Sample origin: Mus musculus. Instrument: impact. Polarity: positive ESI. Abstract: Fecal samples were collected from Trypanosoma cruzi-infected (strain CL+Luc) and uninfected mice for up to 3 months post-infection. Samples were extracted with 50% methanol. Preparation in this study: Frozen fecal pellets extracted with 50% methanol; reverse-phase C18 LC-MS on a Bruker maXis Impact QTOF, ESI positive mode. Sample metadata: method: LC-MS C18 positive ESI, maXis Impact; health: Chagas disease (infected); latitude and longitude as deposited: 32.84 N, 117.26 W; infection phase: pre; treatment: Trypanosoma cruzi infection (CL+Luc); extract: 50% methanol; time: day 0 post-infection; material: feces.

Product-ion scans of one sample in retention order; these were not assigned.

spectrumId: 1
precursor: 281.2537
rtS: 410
productMz: [147.1204,133.1050,121.1059,119.0899,109.1059,107.0905,95.0904,93.0752,83.0905,81.0756]
relInt: [47.2,48.2,53.1,56.2,68.8,45.1,100.0,49.0,45.3,72.3]

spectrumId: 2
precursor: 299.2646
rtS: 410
productMz: [135.1207,133.1057,121.1058,109.1059,107.0903,97.1052,95.0903,93.0748,83.0908,81.0751]
relInt: [50.6,47.0,52.1,61.2,44.0,44.5,100.0,41.3,43.0,69.9]

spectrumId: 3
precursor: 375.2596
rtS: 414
productMz: [205.1258,191.1095,189.0946,152.0821,151.0790,150.0699,137.0627,123.0861,121.1066,95.0902]
relInt: [7.8,26.9,6.1,10.2,100.0,7.4,8.7,6.5,5.7,6.2]

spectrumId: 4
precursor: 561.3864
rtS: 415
productMz: [386.3539,385.3503,368.3435,367.3389,259.2104,255.2144,253.2198,241.1981,147.1212,135.1195]
relInt: [17.9,53.5,29.6,100.0,15.7,21.1,16.9,23.7,20.2,14.1]

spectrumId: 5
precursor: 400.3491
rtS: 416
productMz: [341.2736,239.2414,199.0788,149.1012,145.1063,144.1054,137.0660,133.1054,86.0377,85.0333]
relInt: [22.5,9.2,10.5,6.9,8.4,11.1,5.7,5.0,6.9,100.0]

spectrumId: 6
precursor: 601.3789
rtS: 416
productMz: [601.3741,599.3744,426.3438,425.3413,341.1255,217.0354,199.0246,181.0153,166.0986,165.0944]
relInt: [77.7,9.0,38.7,100.0,12.0,42.9,64.3,6.7,7.4,56.9]

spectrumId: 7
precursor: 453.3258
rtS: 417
productMz: [453.3218,361.2747,177.0972,175.1526,165.0947,137.0654,135.1219,119.0891,115.0412,86.1028]
relInt: [100.0,3.1,2.6,1.9,2.5,2.3,2.0,2.8,12.9,3.4]

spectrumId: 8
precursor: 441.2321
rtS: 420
productMz: [441.2262,203.1468,201.1312,190.1347,189.1300,175.1108,150.1072,149.1001,145.1063,121.1054]
relInt: [100.0,3.7,3.6,4.5,24.2,3.5,4.6,40.8,3.9,3.5]

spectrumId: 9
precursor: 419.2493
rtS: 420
productMz: [235.1009,231.1046,217.0902,198.0885,197.0842,195.1054,181.0893,151.0796,123.1223,95.0898]
relInt: [12.1,14.3,8.6,11.2,100.0,11.2,8.8,10.4,12.7,8.9]

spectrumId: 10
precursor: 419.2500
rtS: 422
productMz: [399.3277,235.1031,231.1040,198.0878,197.0844,181.0894,169.0900,123.1207,107.0901,95.0906]
relInt: [11.5,12.1,16.8,15.3,100.0,11.6,10.4,15.1,11.0,14.3]

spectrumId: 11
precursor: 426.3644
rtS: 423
productMz: [426.3596,367.2871,151.0776,149.0998,144.1064,135.1213,121.1029,109.1058,85.0331,83.0903]
relInt: [100.0,12.7,7.2,10.9,16.1,9.0,6.7,6.8,93.1,6.5]

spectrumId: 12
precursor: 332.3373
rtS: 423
productMz: [332.3338,241.2759,240.2722,225.0742,119.0899,92.0631,91.0587]
relInt: [82.9,12.1,100.0,2.3,5.2,4.3,67.7]
